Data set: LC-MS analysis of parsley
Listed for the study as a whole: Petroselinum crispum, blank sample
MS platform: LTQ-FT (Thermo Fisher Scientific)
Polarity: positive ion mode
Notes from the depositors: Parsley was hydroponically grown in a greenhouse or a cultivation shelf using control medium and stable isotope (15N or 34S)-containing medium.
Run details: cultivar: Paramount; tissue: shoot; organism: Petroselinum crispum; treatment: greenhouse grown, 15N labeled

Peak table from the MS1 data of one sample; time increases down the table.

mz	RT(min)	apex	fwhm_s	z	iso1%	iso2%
303.0811	32.97	3.6e4	15	-	-	-
540.2261	32.97	1.7e4	17	-	-	-
738.2424	33.03	6.5e4	17	-	-	-
330.2118	33.03	4.1e4	19	-	-	-
399.0686	33.03	2.5e4	14	-	-	-
352.1960	33.03	2.0e4	19	-	-	-
520.1656	33.09	1.2e5	29	1	27	-
339.2184	33.09	5.0e4	14	-	-	-
536.2911	33.09	4.9e4	23	-	-	-
487.1576	33.09	2.5e4	18	-	-	-
557.2191	33.09	2.4e4	17	-	-	-
291.0838	33.15	7.7e4	25	-	-	-
253.1280	33.15	6.8e4	27	-	-	-
355.1140	33.15	6.1e4	18	-	-	-
712.3601	33.15	4.0e4	11	-	-	-
344.1370	33.15	3.1e4	25	-	-	-
275.1101	33.15	2.7e4	21	-	-	-
397.1845	33.15	2.3e4	18	-	-	-
570.2384	33.20	3.6e4	22	-	-	-
368.1915	33.20	3.6e4	22	-	-	-
470.2232	33.20	2.1e4	40	-	-	-
353.1455	33.20	1.4e4	22	-	-	-
419.1234	33.27	2.0e5	22	1	18	-
471.2072	33.27	6.9e4	25	-	-	-
418.1266	33.27	4.3e4	22	-	-	-
413.2008	33.27	2.7e4	18	-	-	-
527.2332	33.27	1.9e4	39	-	-	-
399.1051	33.27	1.3e4	18	-	-	-
378.1752	33.33	6.4e4	22	-	-	-
281.1591	33.33	5.0e4	18	-	-	-
406.2060	33.33	2.9e4	21	-	-	-
225.0967	33.33	1.8e4	155	-	-	-
944.3086	33.33	1.5e4	21	-	-	-
405.1362	33.33	1.3e4	27	-	-	-
422.2376	33.33	1.3e4	47	-	-	-
325.1855	33.33	1.2e4	15	-	-	-
339.0918	33.39	1.3e5	30	1	14	-
309.1624	33.39	1.1e5	18	-	-	-
866.3482	33.39	7.2e4	21	1	39	-
321.0814	33.39	3.8e4	30	-	-	-
463.1195	33.39	3.1e4	27	-	-	-
522.2181	33.39	2.1e4	24	-	-	-
498.2462	33.45	1.3e5	12	1	19	-
481.1922	33.45	9.8e4	27	1	20	-
299.1748	33.45	9.5e4	19	1	15	-
886.3594	33.45	8.3e4	13	2	59	-
525.2173	33.45	6.8e4	19	-	-	-
542.2441	33.45	6.0e4	26	-	-	-
484.2041	33.45	2.9e4	24	-	-	-
373.1087	33.45	1.4e4	30	-	-	-
386.2018	33.50	1.2e5	19	1	16	-
438.1964	33.50	8.7e4	22	1	19	-
505.1799	33.50	6.7e4	19	-	-	-
400.1808	33.50	2.9e4	26	-	-	-
403.1585	33.50	2.2e4	22	-	-	-
862.3532	33.50	1.5e4	13	-	-	-
241.1065	33.50	1.5e4	26	-	-	-
407.1336	33.50	1.3e4	19	-	-	-
512.2357	33.54	4.5e4	35	-	-	-
506.1859	33.54	4.1e4	29	-	-	-
344.1908	33.54	3.5e4	22	-	-	-
237.1380	33.54	2.7e4	15	-	-	-
382.2069	33.54	2.1e4	30	-	-	-
698.2487	33.54	2.0e4	37	-	-	-
544.2590	33.54	1.9e4	34	-	-	-
372.2217	33.54	1.8e4	19	-	-	-
365.1210	33.54	1.5e4	12	-	-	-
312.1650	33.54	1.4e4	15	-	-	-
552.2699	33.54	1.3e4	19	-	-	-
421.1108	33.54	1.3e4	22	-	-	-
396.1862	33.59	7.7e4	19	1	22	-
379.1596	33.59	5.9e4	19	1	12	-
405.1748	33.59	4.2e4	39	1	19	-
368.1554	33.59	1.7e4	36	-	-	-
493.1534	33.59	1.7e4	19	-	-	-
338.1808	33.59	1.4e4	17	-	-	-
361.1489	33.64	7.5e4	34	1	16	-
440.2127	33.64	5.6e4	43	-	-	-
664.3004	33.64	3.5e4	20	-	-	-
795.1366	33.64	1.8e4	32	-	-	-
366.2120	33.71	2.0e5	20	1	18	-
457.2285	33.71	5.1e4	17	-	-	-
566.3009	33.71	3.5e4	30	-	-	-
331.1751	33.71	3.3e4	17	-	-	-
647.2753	33.71	3.0e4	17	-	-	-
408.1859	33.71	2.2e4	26	-	-	-
313.1648	33.71	1.5e4	17	-	-	-
568.2964	33.77	4.0e4	17	-	-	-
385.1855	33.77	2.2e4	14	-	-	-
520.2950	33.77	2.0e4	13	-	-	-
514.2480	33.77	1.6e4	14	-	-	-
389.2164	33.77	1.4e4	26	-	-	-
462.2541	33.82	2.0e5	28	1	21	-
511.2358	33.82	1.2e5	20	-	-	-
483.2426	33.82	7.3e4	16	1	22	-
327.2014	33.82	5.3e4	17	-	-	-
668.2780	33.82	4.2e4	20	-	-	-
467.2097	33.82	4.0e4	24	-	-	-
445.2271	33.82	3.2e4	20	-	-	-
476.1775	33.82	2.2e4	26	-	-	-
283.1753	33.82	1.9e4	13	-	-	-
500.2653	33.82	1.8e4	16	-	-	-
620.2557	33.82	1.5e4	26	-	-	-
524.2314	33.82	1.4e4	17	-	-	-
168.1014	33.82	1.3e4	14	-	-	-
326.1452	33.87	1.5e4	20	-	-	-
882.3604	33.92	2.1e5	21	1	46	-
483.1825	33.92	7.7e4	28	-	-	-
471.1257	33.92	5.8e4	20	-	-	-
601.2472	33.92	2.1e4	16	-	-	-
471.2425	33.92	2.0e4	21	-	-	-
404.1906	33.92	1.7e4	18	-	-	-
339.2014	33.92	1.4e4	33	-	-	-
774.3748	33.98	9.7e4	13	-	-	-
380.1912	33.98	8.6e4	42	1	24	-
433.1694	33.98	8.4e4	25	1	21	-
279.1978	33.98	7.2e4	12	-	-	-
301.1281	33.98	3.3e4	18	-	-	-
348.2013	33.98	3.1e4	22	-	-	-
492.2073	33.98	2.5e4	20	-	-	-
486.2519	33.98	1.3e4	32	-	-	-
318.1545	34.05	1.5e5	25	1	14	-
575.1963	34.05	1.6e4	23	-	-	-
293.1544	34.12	7.1e4	20	-	-	-
504.2293	34.12	1.4e4	16	-	-	-
507.2121	34.18	1.0e5	20	1	22	-
635.2709	34.18	7.7e4	23	1	51	-
555.2683	34.18	5.0e4	25	-	-	-
673.2314	34.18	3.4e4	26	-	-	-
540.2274	34.18	3.3e4	20	-	-	-
368.1913	34.18	3.3e4	22	-	-	-
309.1364	34.18	3.2e4	26	-	-	-
773.2117	34.24	1.0e5	15	-	-	-
553.2543	34.24	4.7e4	18	-	-	-
206.0940	34.24	4.3e4	18	-	-	-
979.2977	34.24	2.6e4	14	-	-	-
520.2601	34.24	2.4e4	22	-	-	-
449.1058	34.24	2.2e4	21	-	-	-
569.2488	34.30	1.4e5	18	1	31	-
639.2135	34.30	9.3e4	14	-	-	-
625.2027	34.30	5.4e4	17	-	-	-
591.1991	34.30	4.6e4	17	-	-	-
363.1643	34.30	2.3e4	42	-	-	-
248.1178	34.30	2.3e4	14	-	-	-
567.2304	34.30	1.8e4	15	-	-	-
189.0673	34.30	1.7e4	14	-	-	-
587.2591	34.36	1.4e5	17	-	-	-
398.2016	34.36	1.1e5	17	1	15	-
656.2674	34.36	5.5e4	17	-	-	-
368.2277	34.36	3.6e4	17	-	-	-
342.1749	34.36	2.1e4	17	-	-	-
581.2119	34.36	2.0e4	18	-	-	-
580.3175	34.41	7.6e4	21	1	26	-
500.2697	34.41	7.4e4	20	-	-	-
819.2590	34.41	7.0e4	13	1	36	-
601.2449	34.41	3.0e4	13	-	-	-
295.1024	34.41	2.7e4	17	-	-	-
415.1598	34.46	2.1e5	20	1	21	-
433.1697	34.46	1.1e5	20	-	-	-
489.1365	34.46	9.0e4	20	-	-	-
450.1609	34.46	5.6e4	28	-	-	-
406.1333	34.46	5.1e4	31	-	-	-
473.1626	34.46	3.7e4	17	-	-	-
249.0601	34.46	2.9e4	17	-	-	-
529.2493	34.52	1.5e5	17	1	24	-
498.2193	34.52	7.2e4	17	-	-	-
918.3802	34.52	6.6e4	13	-	-	-
546.2758	34.52	6.5e4	17	-	-	-
397.1493	34.52	5.3e4	20	1	13	-
402.1423	34.52	3.8e4	24	-	-	-
337.1492	34.58	3.3e4	25	-	-	-
476.1770	34.58	3.2e4	25	-	-	-
354.1759	34.58	3.1e4	18	-	-	-
419.1169	34.58	3.0e4	28	-	-	-
437.1992	34.64	2.1e5	24	1	31	-
436.1455	34.64	3.5e4	32	-	-	-
481.2284	34.64	3.4e4	25	-	-	-
653.2353	34.64	3.4e4	21	-	-	-
427.2183	34.64	3.0e4	15	-	-	-
445.2057	34.64	2.2e4	14	-	-	-
339.1653	34.64	1.6e4	28	-	-	-
253.1646	34.70	2.1e5	18	-	-	-
496.2039	34.70	1.0e5	18	-	-	-
1076.3432	34.70	6.2e4	14	-	-	-
361.1489	34.70	4.5e4	17	-	-	-
462.2330	34.70	3.4e4	24	-	-	-
458.2227	34.70	2.8e4	35	-	-	-
476.2714	34.70	2.6e4	22	-	-	-
446.2588	34.70	2.2e4	14	-	-	-
374.2383	34.77	1.7e5	17	1	16	-
300.2015	34.77	1.3e5	17	1	10	-
558.2397	34.77	5.5e4	21	-	-	-
389.1076	34.77	4.4e4	33	-	-	-
283.1749	34.77	4.3e4	20	-	-	-
328.2330	34.77	4.0e4	17	-	-	-
402.2695	34.77	3.4e4	10	-	-	-
357.2121	34.77	3.3e4	17	-	-	-
852.2766	34.77	2.1e4	14	-	-	-
395.1679	34.77	1.8e4	17	-	-	-
514.2465	34.77	1.5e4	21	-	-	-
832.3443	34.82	1.1e5	24	-	-	-
984.3193	34.82	3.5e4	20	-	-	-
400.1817	34.82	2.8e4	39	-	-	-
371.1591	34.82	2.6e4	13	-	-	-
341.1240	34.82	2.3e4	15	-	-	-
506.1868	34.87	1.3e5	28	-	-	-
321.0815	34.87	1.2e5	24	1	12	-
447.1492	34.87	9.9e4	28	1	29	-
485.1052	34.87	9.4e4	24	1	19	-
900.3707	34.87	8.3e4	17	1	43	-
785.2337	34.87	7.1e4	21	1	37	-
677.1778	34.87	5.3e4	17	-	-	-
931.2405	34.87	3.4e4	13	-	-	-
492.2081	34.87	3.1e4	17	-	-	-
469.1303	34.87	3.0e4	17	-	-	-
429.1385	34.87	2.9e4	20	1	34	-
383.1547	34.87	2.3e4	47	-	-	-
883.3382	34.87	2.1e4	10	-	-	-
485.2372	34.91	7.1e4	16	-	-	-
538.2859	34.91	4.8e4	16	-	-	-
430.1916	34.91	4.0e4	17	-	-	-
609.2026	34.91	1.9e4	16	-	-	-
390.2151	34.91	1.3e4	16	-	-	-
610.3276	34.95	4.8e4	22	-	-	-
368.2312	34.95	4.3e4	17	-	-	-
471.2429	34.95	3.3e4	26	-	-	-
546.2390	34.95	3.3e4	16	-	-	-
419.1918	34.95	3.3e4	25	-	-	-
424.2543	34.95	3.1e4	13	-	-	-
375.0927	34.95	2.9e4	22	-	-	-
683.2636	34.95	1.8e4	19	-	-	-
420.1484	34.95	1.6e4	22	-	-	-
812.3555	34.98	1.8e5	14	1	39	23
394.2436	34.98	9.6e4	14	-	-	-
507.2099	34.98	7.4e4	19	-	-	-
480.2055	34.98	4.8e4	22	-	-	-
525.2190	34.98	3.4e4	19	-	-	-
627.1498	34.98	3.3e4	12	-	-	-
433.1704	35.04	2.0e5	22	1	19	-
803.2232	35.04	1.7e5	14	-	-	-
714.3900	35.04	1.6e5	14	-	-	-
661.3425	35.04	1.2e5	21	-	-	-
679.3532	35.04	1.1e5	10	-	-	-
331.1751	35.04	7.8e4	16	-	-	-
704.2972	35.04	7.3e4	19	-	-	-
387.1420	35.04	5.5e4	16	-	-	-
538.1770	35.04	4.7e4	29	-	-	-
313.1643	35.04	4.4e4	16	-	-	-
624.3443	35.04	2.9e4	12	-	-	-
816.3847	35.04	2.3e4	18	-	-	-
463.2165	35.04	2.1e4	20	-	-	-
716.4029	35.04	2.0e4	14	-	-	-
372.2049	35.04	1.8e4	23	-	-	-
326.1799	35.04	1.7e4	49	-	-	-
428.2139	35.04	1.5e4	36	-	-	-
483.2084	35.11	9.8e4	19	1	25	-
415.1598	35.11	9.6e4	20	-	-	-
436.1808	35.11	7.7e4	19	-	-	-
522.2183	35.11	6.3e4	26	-	-	-
364.1598	35.11	5.5e4	21	-	-	-
555.2625	35.11	3.9e4	16	-	-	-
374.2018	35.11	3.6e4	25	-	-	-
371.2260	35.11	3.5e4	19	-	-	-
501.1592	35.11	3.5e4	32	-	-	-
422.2387	35.11	3.2e4	24	-	-	-
403.1958	35.11	3.0e4	32	-	-	-
489.1359	35.11	2.3e4	26	-	-	-
397.1504	35.11	1.8e4	24	-	-	-
379.1589	35.11	1.8e4	39	-	-	-
533.2805	35.18	1.5e5	19	-	-	-
512.2692	35.18	9.6e4	16	1	27	-
495.2431	35.18	5.2e4	16	-	-	-
331.1021	35.24	6.3e4	20	-	-	-
319.1360	35.24	5.7e4	16	-	-	-
372.1318	35.24	3.9e4	23	-	-	-
679.2980	35.24	3.7e4	14	-	-	-
485.1918	35.24	3.2e4	47	-	-	-
380.1912	35.24	2.6e4	28	-	-	-
297.1541	35.30	1.5e5	23	1	12	-
388.2174	35.30	8.0e4	23	-	-	-
409.1481	35.30	3.5e4	14	-	-	-
366.1755	35.30	2.6e4	19	-	-	-
416.2475	35.30	1.9e4	19	-	-	-
357.1594	35.37	1.3e5	22	-	-	-
698.2496	35.37	4.6e4	34	1	53	-
324.1648	35.37	3.8e4	22	-	-	-
356.1625	35.37	3.2e4	15	-	-	-
413.2016	35.37	3.1e4	22	-	-	-
663.2112	35.37	2.8e4	26	-	-	-
364.1961	35.37	2.8e4	23	-	-	-
442.2282	35.37	2.0e4	30	-	-	-
527.2078	35.42	8.3e4	19	-	-	-
534.3122	35.42	6.2e4	19	-	-	-
482.2589	35.42	4.7e4	19	-	-	-
489.2533	35.42	4.5e4	19	-	-	-
396.1861	35.42	4.0e4	43	-	-	-
405.2110	35.42	3.6e4	19	-	-	-
511.2349	35.42	2.7e4	19	-	-	-
339.2019	35.42	2.0e4	19	-	-	-
531.2062	35.49	5.9e4	19	-	-	-
566.2449	35.49	5.0e4	23	-	-	-
613.1724	35.49	3.3e4	42	-	-	-
345.1551	35.49	2.3e4	19	-	-	-
327.2007	35.49	2.0e4	23	-	-	-
339.0471	35.49	1.8e4	31	-	-	-
509.2220	35.49	1.5e4	49	-	-	-
544.2593	35.49	1.3e4	38	-	-	-
438.1951	35.49	1.3e4	19	-	-	-
497.2012	35.55	2.1e5	15	-	-	-
353.1954	35.55	2.0e5	16	1	23	6
618.2031	35.55	8.4e4	23	1	29	-
439.1987	35.55	6.8e4	16	-	-	-
427.2174	35.55	5.8e4	16	-	-	-
295.1568	35.55	4.5e4	16	-	-	-
371.2072	35.55	3.5e4	16	-	-	-
452.2123	35.55	3.0e4	49	-	-	-
392.2873	35.55	1.3e4	346	-	-	-
325.1491	35.62	1.5e5	21	-	-	-
649.2921	35.62	1.4e5	16	-	-	-
265.0916	35.62	9.8e4	28	-	-	-
642.2599	35.62	9.1e4	21	-	-	-
736.2283	35.62	6.6e4	20	-	-	-
666.3175	35.62	6.3e4	16	-	-	-
443.1690	35.62	6.0e4	23	-	-	-
624.3437	35.62	5.6e4	16	-	-	-
564.2864	35.62	2.9e4	16	-	-	-
457.1320	35.62	1.6e4	21	-	-	-
360.1300	35.69	2.9e4	27	-	-	-
362.1806	35.69	2.0e4	20	-	-	-
582.2398	35.69	2.0e4	31	-	-	-
454.2280	35.76	1.1e5	20	1	24	-
542.2440	35.76	6.7e4	59	-	-	-
537.1953	35.76	1.6e4	15	-	-	-
508.2103	35.76	1.5e4	31	-	-	-
436.1447	35.82	1.1e5	28	1	20	-
854.2540	35.82	5.7e4	19	-	-	-
387.0917	35.82	5.0e4	22	-	-	-
328.1598	35.82	4.1e4	26	-	-	-
437.2013	35.82	3.0e4	35	-	-	-
370.2068	35.82	2.1e4	27	-	-	-
471.2426	35.82	2.0e4	18	-	-	-
367.1586	35.82	1.9e4	20	-	-	-
498.2523	35.82	1.2e4	22	-	-	-
580.1862	35.88	8.6e4	25	1	24	-
558.2394	35.88	6.3e4	18	-	-	-
300.2015	35.88	5.9e4	18	-	-	-
361.1493	35.88	4.8e4	36	-	-	-
379.1590	35.88	3.1e4	22	-	-	-
356.1910	35.88	2.7e4	18	-	-	-
328.2329	35.88	2.4e4	15	-	-	-
425.0923	35.88	1.6e4	25	-	-	-
283.1756	35.88	1.6e4	18	-	-	-
444.2072	35.95	1.6e5	25	1	18	-
467.1544	35.95	9.4e4	30	1	20	-
382.1704	35.95	6.8e4	26	1	18	-
339.0919	35.95	5.3e4	40	-	-	-
484.1814	35.95	3.0e4	30	-	-	-
357.1185	35.95	1.4e4	42	-	-	-
403.1025	35.95	1.4e4	18	-	-	-
387.1257	35.95	1.4e4	18	-	-	-
406.1709	36.01	2.2e4	14	-	-	-
371.1591	36.01	1.8e4	14	-	-	-
349.0899	36.01	1.7e4	21	-	-	-
443.1400	36.06	1.7e5	21	1	19	-
367.1312	36.06	6.3e4	24	1	16	-
363.1203	36.06	4.9e4	13	-	-	-
654.3526	36.06	2.5e4	16	-	-	-
479.2132	36.06	1.8e4	18	-	-	-
476.1766	36.12	1.7e5	23	-	-	-
434.2017	36.12	1.6e5	19	1	18	-
456.2435	36.12	5.0e4	21	-	-	-
382.2067	36.12	4.1e4	19	-	-	-
484.2395	36.12	4.0e4	63	-	-	-
659.3137	36.12	3.2e4	15	-	-	-
483.2471	36.12	2.6e4	12	-	-	-
307.1749	36.12	2.2e4	15	-	-	-
399.1650	36.17	1.7e5	21	1	23	-
524.2338	36.17	7.4e4	40	-	-	-
713.1543	36.17	2.9e4	18	-	-	-
500.2694	36.17	2.4e4	47	-	-	-
723.3232	36.17	2.4e4	15	-	-	-
446.2955	36.22	3.8e4	11	-	-	-
225.0968	36.22	2.3e4	155	-	-	-
405.2126	36.22	2.0e4	21	-	-	-
692.3332	36.26	1.3e5	14	1	32	-
295.1023	36.26	8.5e4	17	-	-	-
507.2089	36.26	7.2e4	21	-	-	-
434.0869	36.26	5.2e4	11	-	-	-
401.2385	36.26	4.7e4	14	-	-	-
419.1316	36.26	4.1e4	21	-	-	-
305.1359	36.26	3.4e4	21	-	-	-
440.2144	36.26	3.0e4	11	-	-	-
403.1572	36.26	2.2e4	22	-	-	-
1381.2025	36.26	2.1e4	15	-	-	-
617.2605	36.26	1.9e4	15	-	-	-
312.1651	36.31	2.0e5	21	1	11	-
481.2253	36.31	1.4e5	21	1	37	-
577.3070	36.31	1.0e5	15	-	-	-
621.3376	36.31	8.0e4	15	-	-	-
363.1648	36.31	3.5e4	18	-	-	-
